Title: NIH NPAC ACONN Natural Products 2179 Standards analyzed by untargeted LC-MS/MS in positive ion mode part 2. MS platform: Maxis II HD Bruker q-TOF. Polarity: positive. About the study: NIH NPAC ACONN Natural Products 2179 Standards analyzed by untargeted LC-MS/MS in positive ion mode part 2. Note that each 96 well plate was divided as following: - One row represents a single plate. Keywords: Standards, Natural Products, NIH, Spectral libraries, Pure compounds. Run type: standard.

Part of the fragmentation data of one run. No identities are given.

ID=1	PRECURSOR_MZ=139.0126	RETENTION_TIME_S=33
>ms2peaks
78.9966 322
79.0183 63
80.9874 45
87.9877 57
88.9913 63
90.9791 62
97.0061 1000
104.9596 60
108.9904 92
109.0111 63
118.0174 42
122.9695 68
123.9762 88
124.9647 37

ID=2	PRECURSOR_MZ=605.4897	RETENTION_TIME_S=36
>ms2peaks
137.9187 70
150.9499 114
152.9479 641
153.9374 48
154.9474 75
155.9338 159
168.9648 122
170.9571 1000
171.9562 107
185.9516 51
188.9688 117
247.9291 73
321.9308 67
489.4860 102
536.4756 85
545.4877 915
545.9530 48
545.9933 148
546.4902 99
566.4830 74
575.4848 126
575.9927 53

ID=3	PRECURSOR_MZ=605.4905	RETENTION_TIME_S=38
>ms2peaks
137.9254 71
152.9470 371
155.9346 166
168.9617 135
170.9568 1000
172.9549 102
173.9452 76
185.9523 50
188.9667 180
247.9283 85
320.9173 63
321.9348 91
489.4876 41
536.4849 75
545.4876 801
545.9882 180
546.4883 82
563.9629 52
565.9628 96
566.4968 63
575.4882 142
575.9913 74

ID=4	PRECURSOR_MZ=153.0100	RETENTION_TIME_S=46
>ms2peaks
78.9958 438
79.0205 172
88.9887 135
90.9794 61
97.0078 1000
101.0140 215
104.9582 51
104.9936 235
108.9567 35
108.9902 75
110.0177 201
114.9923 40
118.0160 170
122.9692 83
123.0095 235
125.0031 44
126.9955 34
132.9532 32
138.9928 40
140.9799 372
141.0158 430
141.9864 143

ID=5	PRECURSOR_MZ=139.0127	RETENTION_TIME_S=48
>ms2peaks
78.9947 360
79.0199 36
84.9611 33
88.9932 116
92.9604 33
97.0073 1000
99.0015 60
104.9575 86
105.9666 35
109.0084 42
118.0165 102
122.9707 94
123.9825 34

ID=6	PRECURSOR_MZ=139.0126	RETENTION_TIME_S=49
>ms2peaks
78.9961 306
79.0197 102
79.9840 44
88.9921 76
97.0079 1000
103.9929 44
104.9574 105
116.9973 31
117.0199 34
120.9878 38
122.9700 83
127.0008 35

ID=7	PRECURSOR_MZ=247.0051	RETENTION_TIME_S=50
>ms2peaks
78.9980 43
90.9017 129
99.0029 49
108.9160 71
117.0096 55
125.0016 95
126.9249 80
140.9951 84
143.0122 249
143.9824 266
153.8931 187
157.0121 87
159.0063 1000
166.9956 44
168.9167 271
168.9898 347
171.9015 264
172.9038 42
177.0198 70
186.9281 385
187.0021 761
189.9171 75

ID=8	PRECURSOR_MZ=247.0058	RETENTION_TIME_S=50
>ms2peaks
90.9014 101
97.0062 49
99.0003 52
108.9143 79
125.0018 232
125.9691 54
140.9965 325
143.0102 389
143.9817 195
153.8926 237
154.8952 69
158.0126 52
158.9657 51
159.0070 1000
168.9181 369
168.9915 473
171.9056 553
186.9283 596
186.9702 60
187.0027 584
188.0058 53
204.9361 76

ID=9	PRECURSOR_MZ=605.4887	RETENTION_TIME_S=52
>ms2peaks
137.9244 69
150.9508 42
152.9473 504
155.9329 78
160.9465 46
168.9607 98
170.9588 567
173.9429 61
188.9692 123
247.9352 49
319.9277 68
321.9258 40
453.9527 58
489.4881 45
527.0489 64
536.4856 111
545.4890 1000
545.9876 99
565.9692 49
566.4857 53
575.4872 214
576.0101 54

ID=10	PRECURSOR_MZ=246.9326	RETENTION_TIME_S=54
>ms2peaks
78.9606 50
97.0145 76
108.9154 62
109.9767 61
110.9124 71
125.0008 280
125.9731 127
126.9236 109
140.9983 129
142.9899 49
143.0130 505
143.9840 471
144.0130 49
153.8941 353
159.0080 1000
168.9182 322
168.9906 434
171.9049 335
171.9760 49
186.9278 434
187.0022 562
189.9150 179

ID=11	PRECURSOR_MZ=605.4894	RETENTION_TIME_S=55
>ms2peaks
137.9228 73
150.9529 98
152.9469 408
153.9476 60
155.9341 143
168.9628 122
170.9577 800
172.9503 90
188.9653 154
247.9327 215
321.9395 148
453.9538 92
454.9467 64
489.4771 73
526.5192 60
527.0510 164
536.4757 65
545.4897 1000
545.9894 246
546.4973 107
566.9768 74
575.4866 160

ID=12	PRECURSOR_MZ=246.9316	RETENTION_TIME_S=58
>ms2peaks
90.9038 111
97.0071 142
108.9132 32
109.9830 55
125.0004 179
125.9740 76
140.9951 226
141.0189 78
143.0123 556
143.9828 416
153.8948 269
153.9755 34
157.0127 116
159.0056 1000
160.0146 45
168.9192 241
168.9921 194
171.9040 388
185.0072 41
186.9290 392
187.0018 441
189.9137 115

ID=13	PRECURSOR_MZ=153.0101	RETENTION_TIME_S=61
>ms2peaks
78.9957 229
79.0195 60
88.9861 52
90.9449 45
91.9882 45
97.0077 1000
101.0124 96
104.9954 155
106.9742 79
108.9888 64
109.0124 129
110.0181 251
115.0182 97
122.9731 60
123.0076 246
125.0040 50
140.9599 41
140.9810 351
141.0163 209
141.9709 60
141.9896 88
142.9764 43

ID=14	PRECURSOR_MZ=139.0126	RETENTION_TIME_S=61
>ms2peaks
78.9952 301
79.0196 75
88.9617 52
88.9924 100
96.9869 50
97.0077 1000
98.9995 62
104.9412 30
104.9583 88
108.9893 42
118.0162 63
120.9889 38
122.9689 141
123.9798 47
125.9678 47
134.9558 32

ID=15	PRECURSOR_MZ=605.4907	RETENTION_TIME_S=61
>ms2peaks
111.0147 48
137.9224 228
150.9519 92
152.9463 460
155.9325 151
168.9635 53
170.9574 736
171.9608 152
172.9547 68
173.9425 149
188.9691 227
245.9391 71
246.9225 96
321.9288 51
433.9463 101
454.9355 68
527.4549 111
536.4789 136
545.4873 1000
545.9899 260
566.4818 53
575.4904 191

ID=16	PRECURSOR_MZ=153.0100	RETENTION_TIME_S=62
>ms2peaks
78.9964 213
79.0138 44
88.9701 46
88.9944 50
90.9787 107
97.0074 1000
100.9733 51
101.0146 241
104.9966 138
105.9252 35
106.9748 49
108.9888 82
109.0101 105
110.0186 205
114.0052 38
118.0164 222
122.9677 46
123.0077 328
140.9789 283
141.0168 130
141.9892 38
150.9627 66

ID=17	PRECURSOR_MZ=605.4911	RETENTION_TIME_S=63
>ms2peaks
95.0123 45
137.9244 105
152.9464 511
154.9311 44
155.9327 315
170.9569 833
171.9610 78
172.9531 67
173.9424 67
188.9674 151
247.9350 82
250.9015 48
254.9781 60
320.9142 41
536.4823 85
543.8084 39
544.4807 38
545.4858 1000
545.9922 203
566.4933 71
575.4918 145
575.5405 41

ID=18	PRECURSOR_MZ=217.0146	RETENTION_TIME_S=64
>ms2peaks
78.9949 87
88.9876 59
90.9798 52
95.0091 273
96.0069 83
97.0060 402
104.0153 61
106.0102 91
108.0000 60
108.9973 83
117.9998 136
120.9923 144
123.9808 86
126.0094 53
127.0028 83
139.0015 164
141.9874 193
147.0071 81
156.9412 59
157.0116 1000
158.9913 94
174.9869 220

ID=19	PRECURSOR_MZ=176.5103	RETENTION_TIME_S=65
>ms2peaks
76.9987 61
77.9884 57
86.0031 302
86.9928 138
95.0090 1000
96.0020 134
104.0139 507
116.0058 245
125.0113 166
146.0073 140

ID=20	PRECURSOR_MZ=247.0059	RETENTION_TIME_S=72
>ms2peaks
81.0161 64
90.9053 244
104.9603 56
125.0029 325
125.9715 68
126.9264 55
140.9942 121
141.0155 134
143.0127 578
143.9842 400
153.8927 534
157.0112 55
159.0078 1000
168.9178 464
168.9920 273
171.9066 525
178.9527 64
186.9282 941
187.0013 705
188.0007 75
189.9145 304
204.9388 67

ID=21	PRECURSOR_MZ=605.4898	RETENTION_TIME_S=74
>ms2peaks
123.9961 97
137.9242 69
152.9478 449
155.9320 223
168.9629 180
170.9585 837
171.9575 85
172.9578 66
173.9420 94
188.9689 134
321.9278 83
433.9457 67
536.4917 130
544.5017 76
545.4885 1000
545.9830 161
546.5106 74
547.0018 112
565.9603 84
566.4841 125
575.4908 209
575.9942 110

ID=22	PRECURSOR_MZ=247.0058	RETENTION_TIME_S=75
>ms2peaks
90.9045 151
97.0123 35
98.9944 39
125.0018 133
140.9974 164
143.0112 307
143.9830 324
153.8933 146
159.0075 1000
160.0069 34
168.9163 216
168.9935 311
171.9040 404
185.0082 45
186.9274 509
187.0016 452
189.9156 68
204.9386 146

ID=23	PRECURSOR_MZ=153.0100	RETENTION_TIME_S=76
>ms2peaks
78.9975 421
79.0216 61
90.9463 41
90.9782 50
97.0076 1000
101.0137 187
104.9794 40
104.9953 109
106.9730 48
108.9900 114
109.0136 105
110.0172 114
115.0164 33
118.0178 64
122.9911 40
123.0077 43
126.9998 45
132.0126 82
138.9995 226
140.9799 204
141.0165 110
141.9881 98

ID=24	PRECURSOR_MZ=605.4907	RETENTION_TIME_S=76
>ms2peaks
110.0320 42
137.9242 78
152.9466 639
155.9353 217
168.9609 128
170.9571 727
172.9503 49
188.9684 78
247.9304 105
268.9220 50
301.9194 50
321.9290 103
344.9481 78
522.0110 45
536.2592 45
536.4828 165
545.4865 1000
545.9745 94
565.9636 114
566.4846 64
566.9270 60
575.4956 197

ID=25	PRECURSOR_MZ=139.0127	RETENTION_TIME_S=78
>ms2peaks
78.9965 525
79.0195 156
79.9858 35
90.9781 33
90.9937 34
92.9898 38
95.8634 31
97.0075 1000
101.9976 33
104.9590 109
105.0123 36
106.0077 40
109.0078 61
109.0986 43
115.0195 32
118.0037 38
120.9855 41
122.9689 257
123.9745 84
125.0086 54

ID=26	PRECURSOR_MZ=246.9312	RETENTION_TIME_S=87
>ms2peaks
90.9038 236
96.9979 47
108.9127 100
124.9995 268
125.9687 104
140.9984 294
143.0121 607
143.9839 354
153.8951 269
153.9379 44
153.9733 59
159.0063 1000
168.9179 205
168.9924 380
171.9051 547
171.9752 79
172.9062 44
185.0060 97
186.9277 686
187.0025 672
189.9153 84
204.9378 140

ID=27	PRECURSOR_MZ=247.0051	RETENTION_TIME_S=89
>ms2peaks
90.9022 183
99.0035 41
125.0021 172
125.9826 34
139.0045 33
140.9972 83
143.0108 159
143.9826 250
153.8960 98
159.0076 1000
166.9939 70
168.9187 260
168.9917 261
171.9035 215
185.0069 44
186.9284 502
187.0019 458
189.9168 99
204.9404 45

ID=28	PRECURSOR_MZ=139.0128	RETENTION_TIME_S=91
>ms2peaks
78.9968 319
79.0198 108
80.0023 39
81.0029 38
86.0036 49
86.9966 33
88.9908 41
95.0095 56
97.0078 1000
99.0011 40
104.9600 49
107.0156 34
109.9612 31
118.0202 58
122.9674 87
125.9572 44
136.9223 36

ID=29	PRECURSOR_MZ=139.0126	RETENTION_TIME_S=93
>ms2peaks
76.9634 72
78.9970 473
79.0210 172
80.9950 63
86.9925 44
87.9892 98
88.0187 37
88.9994 75
95.9985 68
97.0069 1000
97.9904 69
104.9594 34
105.9636 38
109.0105 144
118.0155 118
120.0241 41
120.9891 157
122.9688 235
125.9559 43

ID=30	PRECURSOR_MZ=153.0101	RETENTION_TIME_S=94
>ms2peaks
78.9812 44
78.9968 204
79.0207 197
88.9915 137
90.9493 58
97.0078 1000
101.0139 177
101.0615 40
104.9959 210
108.9896 78
110.0174 117
115.0184 107
116.9954 70
118.0150 200
118.9847 49
122.9695 146
123.0073 225
139.0011 189
140.9814 228
141.0164 482
141.9594 57
141.9892 156

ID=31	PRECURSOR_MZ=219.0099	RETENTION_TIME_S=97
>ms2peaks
97.0068 152
99.0094 125
101.9088 55
119.0827 69
124.9923 100
134.9549 70
135.0245 69
140.9956 509
143.9307 166
143.9817 643
150.9508 82
156.9757 87
158.9453 94
159.0055 1000
161.0105 108
161.9933 71
168.9623 72
174.9839 116
196.9644 86
201.0040 229
214.0974 47
219.0127 354

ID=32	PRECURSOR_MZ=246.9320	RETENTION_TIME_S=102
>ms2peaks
90.9035 103
97.0093 85
108.9140 72
109.9785 101
125.0030 200
125.9726 63
126.9342 52
140.9979 168
143.0125 580
143.9811 270
144.9913 57
153.8944 422
159.0073 725
166.9927 57
168.9175 490
168.9926 321
171.9044 785
176.9798 55
186.9283 1000
187.0023 498
189.9117 217
204.9397 79

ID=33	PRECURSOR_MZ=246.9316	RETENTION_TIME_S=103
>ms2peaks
90.9037 119
97.0077 163
122.9729 34
125.0021 124
125.9742 57
126.9242 48
140.9969 106
143.0124 238
143.9848 242
153.8951 284
156.9791 38
159.0061 1000
168.9162 130
168.9917 258
171.9047 362
185.0070 59
186.9289 605
187.0002 456
189.9149 150
191.9110 35
199.0512 43
219.0265 38

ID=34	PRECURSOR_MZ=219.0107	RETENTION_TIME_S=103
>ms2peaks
79.0218 92
89.9974 51
92.9931 35
97.0054 154
120.9337 31
122.0214 36
122.9831 82
125.9746 31
128.9967 41
134.9520 90
140.9979 112
141.9878 91
143.9317 142
143.9815 317
152.9625 30
158.9522 279
159.0069 1000
161.0032 40
174.9943 51
192.9644 47
196.9566 38
219.0095 98

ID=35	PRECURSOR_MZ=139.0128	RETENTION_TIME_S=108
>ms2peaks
77.9898 36
78.9961 213
79.0219 61
81.0223 39
86.9949 55
88.0145 33
88.9927 107
95.0092 35
97.0080 1000
98.8537 36
99.0042 42
102.9881 40
104.9595 59
106.0101 33
108.9920 38
109.0091 33
118.9975 31
120.9889 41
122.9692 158
123.9804 40
125.9543 65

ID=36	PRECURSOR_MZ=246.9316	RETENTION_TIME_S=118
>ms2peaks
79.0196 43
90.9029 195
108.9154 89
125.0014 171
125.9706 82
127.9864 51
140.9955 169
143.0117 382
143.9838 208
152.8874 69
153.8926 357
157.0094 86
159.0079 1000
161.0089 60
166.9965 71
168.9177 450
168.9891 255
171.9037 779
186.9278 938
187.0023 377
189.9141 206
204.9392 65

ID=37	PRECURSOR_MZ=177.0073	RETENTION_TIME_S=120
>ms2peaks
77.9935 56
86.0033 243
86.9995 99
87.9994 64
91.0535 62
95.0091 1000
96.0048 307
97.0014 111
104.0142 475
105.0122 144
108.9936 42
116.0063 176
117.0036 142
118.0008 88
125.0114 79
126.0076 47
146.0088 36
147.0075 86

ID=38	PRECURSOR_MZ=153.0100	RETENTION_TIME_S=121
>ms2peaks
74.9318 48
78.9954 172
79.0212 71
88.9924 117
97.0080 1000
101.0150 205
104.9954 232
108.9881 48
109.0114 114
110.0186 269
115.0149 46
118.0168 137
122.9664 92
123.0108 117
123.9761 36
124.9837 47
132.0140 72
139.0002 39
140.9800 260
141.0160 226
141.9874 131
142.9947 40

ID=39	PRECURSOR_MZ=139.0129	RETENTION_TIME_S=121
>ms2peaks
71.9782 38
77.9881 64
78.9972 429
79.0213 109
87.9285 50
87.9552 40
88.9915 75
90.8610 39
90.9764 92
92.9939 63
95.0187 45
95.9961 36
97.0066 1000
97.9931 56
100.0005 42
102.9957 119
109.9931 42
117.0132 50
117.9956 48
122.9686 123
123.9749 42
125.9564 54

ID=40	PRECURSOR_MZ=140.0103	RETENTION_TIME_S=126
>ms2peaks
78.9949 714
80.9914 123
88.9909 141
91.9215 98
97.0064 1000
99.0035 778
102.9642 101
102.9908 266
107.9455 136
110.0096 111
113.9821 95
115.0182 119
117.0122 98
118.0116 169
118.9913 228
124.9667 429
125.0031 281
125.9762 214
136.9321 97

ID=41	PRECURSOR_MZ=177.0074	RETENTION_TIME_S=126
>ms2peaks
76.9960 31
77.9934 33
86.0040 342
87.0004 108
87.9959 64
95.0089 1000
96.0057 251
97.0021 81
104.0140 399
105.0144 145
108.9931 34
116.0054 177
117.0027 84
118.0000 125
125.0117 73
126.0092 81
146.0076 43
174.9822 38

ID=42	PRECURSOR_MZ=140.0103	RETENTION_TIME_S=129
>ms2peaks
78.9891 180
79.0167 67
80.9899 135
97.0074 1000
98.9945 124
108.9747 86
109.9773 60
110.0089 107
115.0156 82
117.0071 72
118.9781 56
121.9819 73
124.9749 91
124.9979 57
125.9629 32
125.9789 116

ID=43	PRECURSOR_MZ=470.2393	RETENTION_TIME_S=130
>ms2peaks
70.0647 82
87.0433 108
88.0497 18
98.0602 497
99.0607 39
116.0699 408
117.0729 38
126.0546 25
132.0798 20
144.0874 30
145.1028 25
171.1187 18
173.0987 18
188.0647 17
197.1050 18
215.1071 19
331.1707 16
348.1826 49
366.1932 184
367.1940 29
452.2280 21
470.2400 1000

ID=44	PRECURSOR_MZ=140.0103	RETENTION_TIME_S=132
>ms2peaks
78.0114 162
78.9927 282
79.0196 164
80.0228 150
90.9814 155
92.9527 101
93.9467 140
96.9774 117
97.0065 1000
99.0001 562
104.9688 141
104.9954 128
108.9931 129
109.9393 103
110.0120 343
117.0125 97
118.9925 69
124.9627 112
125.0005 130
131.9948 134

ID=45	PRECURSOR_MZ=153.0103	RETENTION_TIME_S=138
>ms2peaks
74.9317 87
78.9963 352
88.9904 119
90.9489 125
97.0080 1000
101.0148 166
104.8766 74
108.9877 89
110.0195 545
120.9888 145
122.9366 62
122.9720 155
123.0065 197
127.0033 93
132.0155 106
138.9601 70
139.0013 121
140.9799 280
141.0166 422
141.9880 161
142.8123 58
142.9957 95

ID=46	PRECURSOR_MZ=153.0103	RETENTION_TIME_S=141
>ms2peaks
74.9311 77
78.9967 312
88.9630 77
88.9920 60
90.9785 39
92.0087 124
97.0068 1000
101.0144 431
103.9808 49
104.9955 153
108.9902 167
109.0143 102
110.0188 68
115.0221 39
118.0164 279
122.9718 129
123.0085 375
132.0132 128
138.9978 101
140.9805 471
141.0137 131
141.9772 60

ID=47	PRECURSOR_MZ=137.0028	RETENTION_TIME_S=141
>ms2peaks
76.9974 103
77.9870 163
78.0115 36
78.9907 75
80.0169 41
86.0029 283
86.9919 646
87.9095 35
87.9885 84
95.0088 1000
95.9789 80
95.9993 818
97.0006 123
100.0001 38
104.0147 595
105.0036 37
107.0004 75
109.9850 42
116.0046 256
125.0093 79

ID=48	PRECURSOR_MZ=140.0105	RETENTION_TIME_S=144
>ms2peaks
78.9952 318
80.9929 92
88.9926 69
90.9811 146
97.0081 909
97.9932 112
99.0039 1000
108.9985 108
110.0099 230
110.9870 72
117.0138 102
119.0127 115
120.0101 50
121.9812 75
124.9649 115
127.9923 221
131.9953 90

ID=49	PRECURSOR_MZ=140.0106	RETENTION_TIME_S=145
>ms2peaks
78.9952 217
79.0147 182
80.9870 136
92.9755 113
94.0177 135
97.0063 1000
99.0057 819
109.0140 135
109.9799 71
110.0110 376
116.9662 89
117.0021 208
118.9920 45
122.9707 90
123.9738 75
124.9632 431
125.9711 112
127.9530 124

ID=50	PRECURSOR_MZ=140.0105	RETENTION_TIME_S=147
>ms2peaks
78.9978 234
79.0189 42
86.9909 93
90.9867 51
92.9736 38
97.0069 1000
97.0463 79
99.0037 630
101.9922 117
108.9898 46
109.0132 106
117.0171 69
124.9646 216
125.0131 123
125.9718 54
127.0025 67

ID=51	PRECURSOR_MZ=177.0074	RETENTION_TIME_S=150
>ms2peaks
76.9992 109
77.9939 60
79.0202 31
86.0035 242
86.9962 240
87.9982 76
91.0536 40
95.0089 1000
96.0061 302
97.0056 161
104.0145 632
105.0113 150
108.9968 122
116.0058 244
117.0041 129
117.9975 146
118.9945 31
125.0105 208
126.0079 73
146.0059 43
147.0071 59
174.9880 38

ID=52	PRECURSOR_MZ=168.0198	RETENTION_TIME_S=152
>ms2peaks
85.0018 46
87.0194 65
88.0039 45
90.9021 73
91.9854 60
92.9921 202
96.0249 53
100.0010 600
101.0050 324
101.9981 491
102.9707 42
102.9938 63
108.0174 1000
109.0087 283
110.0059 52
111.0038 302
121.9837 40
123.9835 40
138.0189 128
152.9675 52
155.0221 118
155.9559 68

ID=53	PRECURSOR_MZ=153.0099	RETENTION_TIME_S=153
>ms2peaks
76.9608 115
78.9959 547
79.0260 58
88.9918 68
90.9418 99
90.9801 246
97.0075 1000
104.9943 167
108.9541 69
108.9910 104
109.0129 358
110.0193 273
118.0181 238
122.9736 66
123.0066 191
126.9974 56
127.9672 53
133.0145 58
139.0013 158
140.9814 372
141.0158 496
150.9671 57

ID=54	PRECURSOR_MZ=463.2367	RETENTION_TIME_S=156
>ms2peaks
78.9960 68
79.0210 1000
81.0166 94
133.1025 121
145.1085 67
159.0680 63
182.0722 61
183.1143 75
199.1134 63
199.1475 72
201.1184 67
214.9920 59
271.0592 452
271.1791 68
272.0657 545
273.0650 551
285.1884 168
286.1823 57
313.1859 155
331.1916 266
332.1844 57
349.2025 199

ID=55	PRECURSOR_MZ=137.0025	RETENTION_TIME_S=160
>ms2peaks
72.9393 47
74.0116 46
77.9880 187
84.9922 39
86.0034 195
86.9930 616
87.0397 38
87.0810 63
87.9292 44
93.0284 45
94.9473 65
95.0084 1000
95.0555 49
95.1035 32
95.9973 650
102.9511 72
104.0147 558
116.0050 387
116.9951 69
118.0012 32
125.0103 103
126.0110 32

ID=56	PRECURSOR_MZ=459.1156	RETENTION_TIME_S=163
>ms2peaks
91.0547 98
105.0727 85
107.0517 67
111.0484 169
119.0493 428
131.0491 194
143.0848 67
147.0439 1000
148.0480 335
195.0173 109
209.0078 82
213.0469 64
239.0201 158
245.0328 152
257.0398 310
270.0597 76
271.0644 79
281.0311 111
299.0451 128
367.0739 162
373.0591 125
435.1773 66

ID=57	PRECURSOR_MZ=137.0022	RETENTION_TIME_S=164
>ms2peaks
72.9397 50
74.9740 69
77.9866 473
80.8901 37
85.9954 126
86.9727 59
86.9930 1000
87.9266 34
87.9918 37
95.0091 625
95.9984 572
96.0775 40
99.9863 73
104.0142 626
107.0033 59
116.0061 358
120.8366 55
120.9617 55
125.0127 53

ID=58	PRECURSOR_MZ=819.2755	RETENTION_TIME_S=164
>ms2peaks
83.0493 49
111.0448 91
119.0480 41
147.0442 1000
148.0473 104
153.0539 63
191.0702 347
192.0726 35
275.0949 31
293.1027 31
347.1842 33
377.1297 97
378.1269 43
379.1359 158
389.1920 52
439.1386 85
440.1454 31
453.2483 614
454.2494 132

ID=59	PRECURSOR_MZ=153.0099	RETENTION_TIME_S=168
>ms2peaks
74.9298 425
78.9954 493
79.0225 179
80.0205 131
88.9853 265
97.0064 1000
98.0127 106
101.0139 446
104.9591 184
104.9969 579
108.9905 234
109.0120 494
110.0172 268
124.9824 80
126.9995 200
127.9692 155
138.9985 154
140.9812 701
141.0157 398
141.0645 74
141.9910 296
150.9645 87

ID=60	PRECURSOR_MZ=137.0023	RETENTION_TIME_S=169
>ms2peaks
77.9883 262
86.0036 294
86.9928 1000
87.9268 108
87.9969 86
88.0909 35
95.0101 669
95.9991 782
99.9884 31
101.1274 31
104.0143 397
105.0064 31
107.9912 71
116.0069 141
120.9603 46
125.0112 67
